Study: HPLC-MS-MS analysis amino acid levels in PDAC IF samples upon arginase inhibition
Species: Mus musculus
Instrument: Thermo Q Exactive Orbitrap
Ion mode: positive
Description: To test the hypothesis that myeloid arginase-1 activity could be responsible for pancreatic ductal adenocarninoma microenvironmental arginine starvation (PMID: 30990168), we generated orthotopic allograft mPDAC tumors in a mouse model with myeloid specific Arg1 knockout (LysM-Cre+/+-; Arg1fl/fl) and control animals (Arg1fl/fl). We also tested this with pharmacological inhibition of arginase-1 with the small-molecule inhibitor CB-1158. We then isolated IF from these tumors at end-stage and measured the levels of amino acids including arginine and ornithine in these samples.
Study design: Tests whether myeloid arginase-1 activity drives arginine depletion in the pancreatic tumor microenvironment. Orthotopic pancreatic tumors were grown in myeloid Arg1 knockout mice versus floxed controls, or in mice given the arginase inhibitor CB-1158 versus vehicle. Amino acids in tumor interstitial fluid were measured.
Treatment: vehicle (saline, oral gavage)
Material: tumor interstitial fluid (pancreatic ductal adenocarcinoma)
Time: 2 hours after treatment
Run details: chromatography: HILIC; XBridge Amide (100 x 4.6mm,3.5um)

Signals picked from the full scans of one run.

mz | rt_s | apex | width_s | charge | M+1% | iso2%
271.074 | 412 | 5.7e4 | 10 | - | - | -
411.117 | 413 | 4.5e4 | 11 | - | - | -
116.143 | 415 | 6.6e4 | 11 | - | - | -
283.049 | 415 | 5.1e4 | 13 | - | - | -
102.128 | 415 | 3.1e4 | 8 | - | - | -
88.064 | 415 | 2.8e4 | 13 | - | - | -
338.049 | 417 | 2.5e5 | 11 | - | - | -
314.180 | 417 | 2.3e5 | 11 | 1 | 12 | -
177.043 | 417 | 1.8e5 | 13 | - | - | -
179.040 | 417 | 1.8e5 | 13 | - | - | -
340.046 | 417 | 1.6e5 | 11 | - | - | -
336.052 | 417 | 1.4e5 | 11 | - | - | -
232.144 | 417 | 9.5e4 | 6 | - | - | -
285.046 | 417 | 8.5e4 | 13 | - | - | -
173.081 | 417 | 7.1e4 | 10 | - | - | -
171.076 | 417 | 6.5e4 | 12 | - | - | -
342.043 | 417 | 5.8e4 | 11 | - | - | -
287.044 | 417 | 4.3e4 | 13 | - | - | -
159.051 | 417 | 3.7e4 | 8 | - | - | -
146.027 | 417 | 3.3e4 | 14 | - | - | -
297.154 | 417 | 2.9e4 | 8 | - | - | -
130.050 | 418 | 3.1e5 | 11 | 1 | 6 | -
147.076 | 418 | 2.2e5 | 15 | - | - | -
144.065 | 418 | 2.2e5 | 24 | - | - | -
158.081 | 418 | 1.5e5 | 25 | - | - | -
173.092 | 418 | 1.1e5 | 12 | - | - | -
135.066 | 418 | 1.0e5 | 14 | - | - | -
201.112 | 418 | 7.2e4 | 28 | - | - | -
364.196 | 418 | 5.6e4 | 18 | - | - | -
148.060 | 418 | 4.8e4 | 14 | - | - | -
436.253 | 418 | 4.7e4 | 14 | - | - | -
186.112 | 418 | 3.9e4 | 11 | - | - | -
144.982 | 420 | 5.0e5 | 57 | - | - | -
159.076 | 420 | 9.1e4 | 18 | - | - | -
127.073 | 420 | 6.0e4 | 12 | - | - | -
191.048 | 420 | 3.4e4 | 8 | - | - | -
270.154 | 421 | 4.8e5 | 9 | 1 | 13 | -
134.027 | 421 | 3.2e5 | 6 | - | - | -
113.107 | 421 | 2.8e5 | 53 | - | - | -
253.128 | 421 | 2.2e5 | 7 | - | - | -
